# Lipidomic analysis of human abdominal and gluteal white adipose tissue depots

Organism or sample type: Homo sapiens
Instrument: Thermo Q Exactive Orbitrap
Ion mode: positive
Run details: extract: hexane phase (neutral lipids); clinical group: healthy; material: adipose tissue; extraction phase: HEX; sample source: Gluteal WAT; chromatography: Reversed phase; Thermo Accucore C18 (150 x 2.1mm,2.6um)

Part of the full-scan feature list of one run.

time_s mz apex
976 737.718 1.2e5
976 411.120 1.1e5
978 841.689 1.3e6
978 636.630 2.3e5
981 437.876 2.7e5
981 529.462 1.7e5
984 739.662 1.3e6
984 909.695 6.8e5
984 806.687 2.2e5
984 437.363 1.8e5
987 800.677 3.1e5
987 881.760 2.3e5
987 780.671 2.2e5
989 647.559 2.2e5
989 267.172 1.6e5
989 268.199 1.1e5
992 425.135 2.3e5
992 624.849 2.0e5
992 928.798 1.4e5
992 584.474 1.3e5
995 843.649 1.0e6
995 313.144 8.0e5
995 327.009 7.7e5
995 859.622 3.1e5
995 855.704 1.8e5
995 642.533 1.2e5
997 843.728 1.4e6
997 656.632 5.4e5
997 832.703 2.7e5
997 930.815 2.7e5
997 829.713 2.3e5
997 853.713 1.7e5
997 265.217 1.2e5
1000 540.470 2.7e5
1000 857.664 1.9e5
1000 422.883 1.6e5
1000 453.326 1.6e5
1000 851.754 1.5e5
1000 256.264 1.2e5
1003 890.725 1.3e6
1003 895.680 6.6e5
1003 885.638 5.0e5
1003 922.699 4.7e5
1003 833.607 4.5e5
1003 902.781 4.2e5
1003 352.898 4.1e5
1003 881.720 3.7e5
1003 566.890 3.5e5
1003 907.737 2.9e5
1003 877.769 2.7e5
1003 515.893 2.5e5
1003 937.669 2.2e5
1003 410.857 1.9e5
1003 911.654 1.8e5
1003 573.851 1.6e5
1003 674.413 1.2e5
1003 821.741 1.1e5
1003 255.159 1.1e5
1006 447.905 3.8e5
1006 488.874 3.6e5
1006 745.575 2.7e5
1006 966.755 2.1e5
1008 698.630 1.3e6
1008 362.927 8.0e5
1008 565.604 2.6e5
1008 855.745 1.7e5
1008 259.133 1.7e5
1008 342.374 1.1e5
1008 324.217 1.0e5
1011 430.915 9.0e5
1011 536.439 7.5e5
1011 703.586 7.0e5
1011 797.607 3.1e5
1011 379.917 2.9e5
1011 556.861 2.6e5
1011 430.244 1.3e5
1011 651.868 1.3e5
1014 732.618 5.8e5
1014 650.646 5.4e5
1014 737.575 4.9e5
1014 420.886 4.8e5
1014 672.628 3.7e5
1014 771.591 3.3e5
1014 831.649 1.5e5
1014 354.895 1.4e5
1014 655.336 1.1e5
1017 1054.298 9.8e5
1017 279.160 8.7e5
1017 940.797 2.8e5
1017 945.753 2.4e5
1019 498.902 5.4e5
1019 478.845 1.4e5
1019 275.259 1.4e5
1019 268.212 1.3e5
1019 766.656 1.3e5
1022 921.696 6.3e5
1022 294.939 3.4e5
1022 744.655 3.2e5
1022 900.763 1.7e5
1022 251.001 1.5e5
1025 916.740 1.3e6
1025 887.654 1.2e6
1025 913.668 1.1e6
1025 807.649 9.8e5
1025 876.766 5.4e5
1025 940.742 3.9e5
1025 882.722 2.9e5
1025 270.978 2.2e5
1025 887.710 1.8e5
1025 883.775 1.7e5
1025 388.343 1.5e5
1025 298.347 1.4e5
1027 327.079 8.1e5
1027 329.006 7.1e5
1027 947.710 7.0e5
1027 833.664 6.0e5
1027 369.126 5.2e5
1027 331.003 2.6e5
1027 963.682 2.3e5
1027 914.728 2.2e5
1027 856.705 2.2e5
1027 823.623 2.0e5
1027 314.147 1.9e5
1030 838.749 1.2e6
1030 944.827 9.4e5
1030 937.725 9.1e5
1030 844.708 5.2e5
1030 860.684 2.3e5
1030 992.773 1.8e5
1030 692.836 1.3e5
1030 256.963 1.2e5
1033 850.750 3.7e5
1033 852.708 3.5e5
1033 857.761 2.4e5
1033 280.163 1.7e5
1033 312.327 1.3e5
1035 521.458 1.2e6
1035 738.717 5.4e5
1035 788.611 3.1e5
1035 878.723 3.0e5
1035 729.521 1.8e5
1035 326.233 1.7e5
1035 265.216 1.4e5
1038 493.426 1.2e6
1038 911.711 1.2e6
1038 768.693 1.1e6
1038 808.703 7.5e5
1038 826.690 5.9e5
1038 549.489 5.8e5
1038 810.716 4.1e5
1038 943.815 4.0e5
1038 828.593 3.2e5
1038 724.610 1.8e5
1038 255.232 1.6e5
1038 420.320 1.4e5
1041 863.634 1.1e6
1041 465.395 6.4e5
1041 854.609 4.4e5
1041 601.521 3.3e5
1041 773.666 3.3e5
1041 931.622 2.5e5
1043 790.754 1.1e6
1043 547.473 7.5e5
1043 495.442 7.1e5
1043 790.595 6.1e5
1043 853.608 3.4e5
1043 782.688 2.8e5
1043 253.216 2.4e5
1043 372.320 2.3e5
1043 277.217 2.0e5
1043 600.469 1.8e5
1046 467.410 1.4e6
1046 880.738 1.1e6
1046 834.718 9.3e5
1046 733.576 9.0e5
1046 439.379 6.8e5
1046 281.248 3.4e5
1046 935.767 2.8e5
1046 905.608 2.1e5
1046 285.243 1.9e5
1046 483.409 1.9e5
1049 519.441 1.2e6
1049 800.678 9.5e5
1049 930.812 8.9e5
1049 749.563 8.2e5
1049 491.410 6.0e5
1049 545.458 6.0e5
1049 907.817 5.9e5
1049 575.504 5.9e5
1049 799.683 5.4e5
1049 942.810 5.0e5
1049 764.583 4.8e5
1049 822.755 4.8e5
1049 880.629 4.6e5
1049 879.622 4.2e5
1049 523.473 3.7e5
1049 827.590 3.6e5
1049 766.589 3.3e5
1049 852.764 2.7e5
1049 851.791 2.6e5
1049 957.639 2.5e5
1051 876.803 1.1e6
1051 932.829 8.8e5
1051 816.582 3.1e5
1051 949.785 2.2e5
1051 900.803 2.0e5
1054 858.718 4.1e5
1054 618.349 3.8e5
1054 973.725 3.3e5
1054 937.775 2.5e5
1054 825.698 2.5e5
1057 863.692 1.0e6
1057 909.751 8.1e5
1057 915.668 8.0e5
1057 269.212 5.6e5
1057 906.642 4.7e5
1057 842.616 4.5e5
1057 832.700 2.3e5
1059 906.810 1.1e6
1059 842.808 1.0e6
1059 842.791 1.0e6
1059 877.806 6.5e5
1059 904.742 4.2e5
1059 859.679 3.9e5
1059 305.304 3.0e5
1059 686.202 2.2e5
1059 385.179 2.0e5
1059 702.865 1.7e5
1062 1128.315 1.0e6
1062 868.829 9.7e5
1062 452.323 7.2e5
1062 895.813 5.7e5
1062 842.832 3.5e5
1062 905.640 2.3e5
1062 474.380 1.9e5
1062 502.411 1.9e5
1062 527.436 1.5e5
1062 518.430 1.2e5
1064 860.734 1.0e6
1064 842.658 7.9e5
1064 939.685 7.3e5
1064 932.655 3.5e5
1064 271.227 2.3e5
1064 752.641 2.2e5
1064 1051.643 1.9e5
1067 418.244 1.3e6
1067 878.780 1.1e6
1067 913.766 7.4e5
1067 774.732 3.3e5
1067 843.619 2.8e5
1067 983.654 2.3e5
1067 516.390 2.0e5
1067 658.512 1.9e5
1067 665.462 1.9e5
1067 490.375 1.5e5
1070 861.640 5.2e5
1070 354.286 2.5e5
1070 611.185 1.6e5
1072 913.669 1.1e6
1072 967.699 9.6e5
1072 966.813 2.3e5
1072 566.571 1.8e5
1072 393.291 1.7e5
1075 945.829 7.1e5
1075 773.606 5.1e5
1075 894.638 4.1e5
1075 973.805 3.8e5
1075 948.853 3.0e5
1075 277.217 2.0e5
1075 947.711 1.8e5
1075 938.731 1.7e5
1075 465.362 1.5e5
1075 251.000 1.5e5
1077 825.638 9.7e5
1077 965.701 7.3e5
1077 603.535 4.7e5
1077 958.674 3.5e5
1077 283.264 2.9e5
1077 314.147 2.1e5
1077 556.861 2.1e5
1077 674.411 1.3e5
1080 731.618 1.2e6
1080 884.733 1.0e6
1080 799.625 6.8e5
1080 851.655 5.4e5
1080 776.752 4.6e5
1080 885.694 4.6e5
1080 939.739 4.2e5
1080 903.819 3.3e5
1080 634.877 2.3e5
1080 931.654 1.8e5
1080 637.307 1.3e5
1083 946.839 5.7e5
1083 646.381 3.4e5
1083 943.699 3.3e5
1083 940.796 2.8e5
1083 488.873 2.7e5
1083 343.132 2.0e5
1083 253.216 2.0e5
1083 460.364 1.9e5
1083 969.705 1.8e5
1083 515.892 1.5e5
1085 994.785 1.1e6
1085 877.668 4.3e5
1085 975.741 3.9e5
1085 578.523 2.4e5
1085 752.643 2.2e5
1085 1009.670 1.9e5
1085 738.625 1.8e5
1088 902.720 1.1e6
1088 910.748 1.1e6
1088 859.722 4.0e5
1088 273.168 3.3e5
1088 530.406 2.4e5
1088 335.126 2.0e5
1088 425.135 1.9e5
1091 941.696 1.1e6
1091 852.655 4.4e5
1091 802.766 4.0e5
1091 474.307 3.9e5
1091 343.296 3.0e5
1093 887.710 1.1e6
1093 951.739 9.8e5
1093 273.185 1.6e5
1096 885.737 7.3e5
1096 881.632 6.0e5
1096 938.783 5.1e5
1096 993.711 3.5e5
1096 878.812 2.8e5
1096 518.406 1.7e5
1099 932.771 1.3e6
1099 1070.352 1.2e6
1099 882.644 6.4e5
1099 875.790 5.1e5
1099 327.382 3.0e5
1101 932.830 1.3e6
1101 834.751 8.0e5
1104 802.700 1.2e6
1104 818.598 1.1e6
1104 828.720 8.7e5
1104 801.696 8.1e5
1104 570.459 5.2e5
1107 546.461 7.0e5
1107 908.653 6.4e5
1107 396.367 3.5e5
1109 577.518 9.0e5
1109 850.786 6.8e5
1109 447.280 4.1e5
1114 545.458 1.2e6
1114 263.237 2.7e5
1117 523.472 8.4e5
1117 468.413 4.6e5
1117 252.189 2.4e5
1122 259.154 2.7e5
1125 879.745 1.1e6
1125 867.788 7.2e5
1125 901.780 7.1e5
1125 846.830 6.7e5
1127 664.456 4.6e5
1130 597.488 6.1e5
1130 871.593 4.7e5
1130 474.307 4.2e5
1130 327.254 3.6e5
1133 870.894 1.0e6
1133 752.674 7.0e5
1133 934.676 4.9e5
1133 281.248 3.4e5
1135 512.417 4.7e5
1135 300.290 4.1e5
1135 273.168 2.5e5
1138 921.677 1.0e6
1138 424.364 4.3e5
1138 618.349 3.4e5
1138 309.228 2.9e5
1140 827.659 7.5e5
1140 638.575 3.7e5
1140 251.201 2.9e5
1140 565.569 2.2e5
1143 905.698 9.4e5
1143 535.473 7.4e5
1143 362.927 4.2e5
1143 383.205 4.1e5
1143 507.442 3.7e5
1146 804.780 1.3e6
1146 879.746 6.5e5
1146 561.489 4.6e5
1146 971.728 4.3e5
1146 327.009 4.1e5
1146 305.304 3.7e5
1146 369.126 3.6e5
1146 646.379 3.1e5
1148 879.686 1.4e6
1148 759.651 1.0e6
1148 313.144 6.3e5
1148 946.836 5.9e5
1148 905.748 5.0e5
1148 419.317 4.0e5
1148 613.561 3.2e5
1148 291.253 2.7e5
1148 341.306 2.5e5
